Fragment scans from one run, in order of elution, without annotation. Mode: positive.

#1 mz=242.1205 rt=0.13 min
strong [above 50% of base peak]: [242.120]
medium [15-50%]: [106.066]
weak [below 15%]: [158.013 / 116.986 / 104.992 / 98.976 / 58.918]

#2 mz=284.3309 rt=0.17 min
strong [above 50% of base peak]: [284.331]
medium [15-50%]: [116.968]
weak [below 15%]: [267.193 / 170.984 / 150.955 / 92.022 / 57.071]

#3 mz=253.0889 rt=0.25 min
strong [above 50% of base peak]: [59.061]
medium [15-50%]: [195.036 / 168.984 / 116.968 / 108.927]
weak [below 15%]: [132.963 / 126.937]

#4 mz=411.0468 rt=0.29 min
strong [above 50% of base peak]: [217.018]
medium [15-50%]: [92.023]
weak [below 15%]: [228.005 / 166.185 / 62.025 / 59.061]

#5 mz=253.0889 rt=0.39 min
strong [above 50% of base peak]: [59.061]
medium [15-50%]: [195.036 / 168.984 / 116.968 / 108.927]
weak [below 15%]: [132.963]

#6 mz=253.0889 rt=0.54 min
strong [above 50% of base peak]: [59.061]
medium [15-50%]: [195.036 / 168.984 / 116.968 / 108.927]
weak [below 15%]: [150.973 / 150.956 / 132.963 / 126.937]

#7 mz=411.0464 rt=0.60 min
strong [above 50% of base peak]: [217.018]
medium [15-50%]: [92.023 / 59.061]
weak [below 15%]: [363.042 / 200.112 / 151.826 / 97.095]

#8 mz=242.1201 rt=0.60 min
strong [above 50% of base peak]: [242.120]
medium [15-50%]: [106.065]
weak [below 15%]: [204.837 / 196.079 / 116.986 / 98.975 / 60.083 / 51.905]

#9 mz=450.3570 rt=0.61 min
strong [above 50% of base peak]: [60.082]
medium [15-50%]: [149.023 / 59.061]
weak [below 15%]: [303.231 / 230.873 / 192.873 / 179.902 / 167.035]

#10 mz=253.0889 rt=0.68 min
strong [above 50% of base peak]: [59.061]
medium [15-50%]: [195.036 / 168.984 / 116.968 / 108.927]
weak [below 15%]: [132.962 / 126.937]

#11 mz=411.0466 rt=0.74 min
strong [above 50% of base peak]: [217.018]
medium [15-50%]: [92.022 / 59.061]
weak [below 15%]: [350.912 / 329.961 / 161.875 / 99.094]

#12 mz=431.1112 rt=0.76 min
strong [above 50% of base peak]: [237.083 / 195.036 / 116.968]
medium [15-50%]: [90.977]
weak [below 15%]: [190.226 / 134.978 / 59.061]

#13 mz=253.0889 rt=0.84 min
strong [above 50% of base peak]: [116.968 / 59.061]
medium [15-50%]: [195.036 / 168.983 / 108.927]
weak [below 15%]: [132.963 / 126.937 / 98.985]

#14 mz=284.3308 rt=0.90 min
strong [above 50% of base peak]: [284.331]
medium [15-50%]: [116.968]
weak [below 15%]: [193.001 / 150.956 / 92.078 / 80.948 / 71.086 / 57.071 / 51.044]

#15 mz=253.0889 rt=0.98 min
strong [above 50% of base peak]: [59.061]
medium [15-50%]: [195.036 / 116.968 / 108.927]
weak [below 15%]: [168.984 / 132.962 / 126.937]

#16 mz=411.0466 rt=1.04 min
strong [above 50% of base peak]: [217.018]
medium [15-50%]: [92.022 / 59.061]
weak [below 15%]: [283.325 / 266.213 / 184.223 / 50.078]

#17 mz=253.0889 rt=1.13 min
strong [above 50% of base peak]: [59.061]
medium [15-50%]: [195.036 / 116.968 / 108.927]
weak [below 15%]: [193.003 / 168.984 / 132.963 / 126.937 / 92.020]

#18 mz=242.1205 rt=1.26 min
strong [above 50% of base peak]: [242.120]
medium [15-50%]: [106.065]
weak [below 15%]: [214.089 / 196.079 / 181.171 / 134.996 / 116.986 / 103.007 / 98.975 / 93.057 / 61.926]

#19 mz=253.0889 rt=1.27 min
strong [above 50% of base peak]: [59.061]
medium [15-50%]: [195.036 / 116.968 / 108.927]
weak [below 15%]: [168.984 / 132.963 / 126.937 / 92.020]

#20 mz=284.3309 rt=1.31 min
strong [above 50% of base peak]: [284.331]
medium [15-50%]: [116.968]
weak [below 15%]: [202.862 / 193.002 / 146.123 / 143.072 / 57.071]

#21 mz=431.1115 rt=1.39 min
strong [above 50% of base peak]: [237.083 / 195.036 / 116.968]
weak [below 15%]: [388.715 / 383.362 / 311.675 / 309.815 / 250.907 / 226.952 / 209.019 / 170.858 / 158.964 / 143.913 / 135.981 / 134.978 / 90.977]

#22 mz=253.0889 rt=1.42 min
strong [above 50% of base peak]: [59.061]
medium [15-50%]: [195.036 / 116.968 / 108.927]
weak [below 15%]: [211.031 / 193.002 / 168.983 / 150.956 / 132.963 / 126.937]

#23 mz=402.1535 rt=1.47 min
strong [above 50% of base peak]: [374.147]
medium [15-50%]: [241.095]
weak [below 15%]: [402.151 / 375.149 / 354.347 / 331.131 / 316.096 / 285.746 / 267.074 / 257.088 / 241.208 / 229.094 / 216.063 / 212.068 / 200.068 / 198.053 / 173.021 / 108.081 / 105.070 / 84.069 / 83.061 / 70.053 / 69.045]

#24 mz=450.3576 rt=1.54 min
strong [above 50% of base peak]: [60.082]
medium [15-50%]: [149.023 / 116.968]
weak [below 15%]: [424.810 / 405.357 / 401.212 / 251.279 / 167.034 / 59.061]

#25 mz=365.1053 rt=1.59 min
strong [above 50% of base peak]: [174.148]
medium [15-50%]: [365.104 / 156.138 / 98.097]
weak [below 15%]: [336.170 / 273.897 / 203.053 / 193.138 / 191.040 / 185.042 / 104.071 / 89.060 / 80.948 / 74.097 / 62.916 / 60.944 / 58.066]

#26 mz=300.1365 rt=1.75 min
strong [above 50% of base peak]: [58.066]
medium [15-50%]: [140.143]
weak [below 15%]: [264.234 / 263.733 / 235.166 / 209.151 / 141.147]

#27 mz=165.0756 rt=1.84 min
strong [above 50% of base peak]: [69.034]
medium [15-50%]: [129.055 / 120.081 / 111.044 / 103.039 / 85.029 / 83.050]
weak [below 15%]: [147.080 / 147.065 / 137.096 / 123.081 / 121.101 / 119.086 / 109.102 / 107.086 / 99.044 / 95.086 / 91.055 / 87.044 / 81.034 / 73.029 / 71.050 / 70.038 / 67.055 / 61.029 / 57.034 / 55.055 / 55.019]

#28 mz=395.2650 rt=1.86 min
strong [above 50% of base peak]: [350.207 / 318.181]
weak [below 15%]: [395.266 / 351.210 / 319.184 / 275.175 / 244.107 / 235.107 / 234.123 / 57.073 / 57.070]

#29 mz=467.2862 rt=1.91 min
strong [above 50% of base peak]: [450.259 / 366.202 / 282.145]
medium [15-50%]: [57.071]
weak [below 15%]: [467.281 / 451.263 / 451.166 / 426.035 / 422.230 / 404.256 / 395.102 / 393.084 / 374.243 / 372.227 / 367.204 / 348.191 / 346.215 / 331.130 / 292.201 / 283.148 / 264.134 / 250.118 / 195.036 / 181.060 / 89.060 / 83.050 / 59.050 / 50.029]

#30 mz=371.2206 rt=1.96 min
strong [above 50% of base peak]: [326.163]
medium [15-50%]: [195.036 / 116.968]
weak [below 15%]: [371.219 / 353.252 / 340.163 / 329.007 / 327.166 / 310.995 / 268.949 / 252.089 / 243.089 / 242.105 / 159.031 / 106.073 / 105.070 / 89.060 / 57.071]

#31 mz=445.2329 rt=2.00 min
strong [above 50% of base peak]: [59.061]
weak [below 15%]: [387.180 / 121.065 / 105.070 / 69.045 / 60.082]

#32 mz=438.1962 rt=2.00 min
strong [above 50% of base peak]: [377.262]
medium [15-50%]: [378.265 / 376.259]
weak [below 15%]: [438.196 / 303.189 / 302.186 / 294.187 / 293.210 / 210.131 / 209.128 / 57.071]

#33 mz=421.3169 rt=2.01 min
strong [above 50% of base peak]: [376.259]
medium [15-50%]: [421.316]
weak [below 15%]: [377.262 / 302.186 / 293.185 / 292.201 / 209.128 / 57.071]

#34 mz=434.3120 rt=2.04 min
strong [above 50% of base peak]: [59.061]
medium [15-50%]: [376.259]
weak [below 15%]: [434.312 / 302.186 / 60.082]

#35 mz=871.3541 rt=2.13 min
strong [above 50% of base peak]: [457.151]
weak [below 15%]: [458.155 / 437.193 / 250.984 / 92.021 / 89.060]

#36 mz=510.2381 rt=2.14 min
strong [above 50% of base peak]: [465.179 / 331.130]
medium [15-50%]: [510.238 / 433.153 / 387.192 / 377.091 / 175.015 / 117.010]
weak [below 15%]: [466.182 / 434.158 / 409.117 / 376.259 / 369.183 / 332.134 / 321.028 / 313.120 / 275.067 / 231.078 / 227.046 / 181.026 / 165.031 / 147.115 / 147.020 / 101.059 / 97.076 / 89.059 / 83.048 / 57.070]

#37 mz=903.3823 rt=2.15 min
strong [above 50% of base peak]: [489.177]
medium [15-50%]: [488.165 / 487.162]
weak [below 15%]: [490.181 / 457.150 / 438.197 / 437.193 / 283.010 / 219.039 / 89.060]

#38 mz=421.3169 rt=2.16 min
strong [above 50% of base peak]: [376.259]
medium [15-50%]: [421.317]
weak [below 15%]: [377.262 / 302.186 / 293.184 / 292.202 / 209.128 / 57.071]

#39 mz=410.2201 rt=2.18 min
strong [above 50% of base peak]: [410.220]
medium [15-50%]: [217.018 / 57.071]
weak [below 15%]: [392.282 / 392.209 / 337.150 / 336.147 / 327.143 / 326.162 / 273.160 / 252.090 / 243.089 / 242.105 / 160.016 / 159.032 / 92.024 / 59.050]

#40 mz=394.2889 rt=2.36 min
strong [above 50% of base peak]: [377.262 / 376.259]
weak [below 15%]: [378.265 / 375.246 / 309.200 / 303.189 / 302.186 / 293.182 / 292.201 / 275.175 / 209.128 / 208.117 / 151.028 / 150.026 / 149.023 / 140.026 / 119.085 / 85.029 / 58.074 / 57.071]

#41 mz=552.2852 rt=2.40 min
strong [above 50% of base peak]: [451.164 / 59.061]
medium [15-50%]: [552.283 / 493.210 / 433.154 / 395.101 / 387.192 / 331.130 / 175.015 / 60.082]
weak [below 15%]: [496.223 / 452.166 / 377.091 / 339.037 / 321.027 / 313.119 / 275.068 / 231.077 / 181.026 / 165.031 / 147.020 / 135.021 / 117.010 / 89.060 / 83.050 / 57.071]

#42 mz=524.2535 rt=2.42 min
strong [above 50% of base peak]: [451.164]
medium [15-50%]: [395.101 / 331.130]
weak [below 15%]: [469.115 / 452.167 / 433.153 / 387.192 / 377.091 / 339.040 / 332.134 / 321.028 / 313.119 / 275.068 / 231.078 / 227.046 / 181.026 / 175.015 / 165.031 / 147.020 / 135.020 / 117.010 / 83.050 / 57.071]

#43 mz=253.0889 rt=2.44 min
strong [above 50% of base peak]: [116.968 / 59.061]
medium [15-50%]: [195.036 / 168.984 / 108.927]
weak [below 15%]: [221.153 / 195.102 / 193.003 / 150.956 / 132.963 / 126.937 / 123.117 / 95.086 / 83.086]

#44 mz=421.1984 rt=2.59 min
strong [above 50% of base peak]: [421.199 / 376.258]
weak [below 15%]: [405.162 / 349.099 / 302.187 / 293.186 / 292.203 / 92.020 / 57.071]

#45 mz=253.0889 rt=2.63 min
strong [above 50% of base peak]: [59.061]
medium [15-50%]: [195.036 / 116.968 / 108.927]
weak [below 15%]: [168.984 / 132.963]

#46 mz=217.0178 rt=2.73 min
strong [above 50% of base peak]: [217.018]
weak [below 15%]: [173.081 / 170.117 / 157.159 / 156.139 / 147.080 / 130.032 / 116.968 / 98.097 / 92.021 / 86.097 / 84.019 / 80.949 / 74.097 / 58.066]

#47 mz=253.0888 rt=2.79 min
strong [above 50% of base peak]: [59.061]
medium [15-50%]: [195.036 / 116.968 / 108.927]
weak [below 15%]: [211.031 / 168.984 / 150.956 / 132.963 / 126.937 / 95.086 / 92.023]

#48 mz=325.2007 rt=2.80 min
strong [above 50% of base peak]: [223.133]
medium [15-50%]: [265.143 / 214.044 / 186.049]
weak [below 15%]: [307.261 / 283.154 / 224.136 / 215.047 / 187.053 / 185.018 / 184.052 / 181.086 / 167.070 / 161.096 / 157.023 / 154.023 / 149.059 / 135.044 / 133.065 / 109.102 / 92.023 / 81.070]

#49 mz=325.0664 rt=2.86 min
strong [above 50% of base peak]: [214.044 / 186.049]
medium [15-50%]: [325.066 / 223.132 / 215.047 / 187.053 / 185.017 / 157.023 / 154.023]
weak [below 15%]: [307.263 / 283.154 / 282.279 / 265.143 / 213.051 / 212.047 / 203.106 / 186.021 / 185.055 / 184.052 / 183.020 / 158.026 / 156.039 / 155.026 / 152.026 / 149.059 / 127.012 / 109.101]

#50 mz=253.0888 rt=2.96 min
strong [above 50% of base peak]: [116.968 / 59.061]
medium [15-50%]: [195.036 / 168.984 / 108.927]
weak [below 15%]: [221.119 / 211.031 / 193.123 / 193.003 / 150.956 / 137.060 / 132.963 / 126.937 / 98.984 / 95.086 / 69.070]

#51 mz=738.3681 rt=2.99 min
strong [above 50% of base peak]: [184.073]
medium [15-50%]: [544.339]
weak [below 15%]: [125.000 / 104.107 / 86.097 / 60.082]

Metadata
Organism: Homo sapiens
Instrument: Q-Exactive MS
Study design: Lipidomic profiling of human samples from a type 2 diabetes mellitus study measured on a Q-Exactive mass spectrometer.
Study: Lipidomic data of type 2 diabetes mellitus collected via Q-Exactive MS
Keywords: metabolomics
Accession: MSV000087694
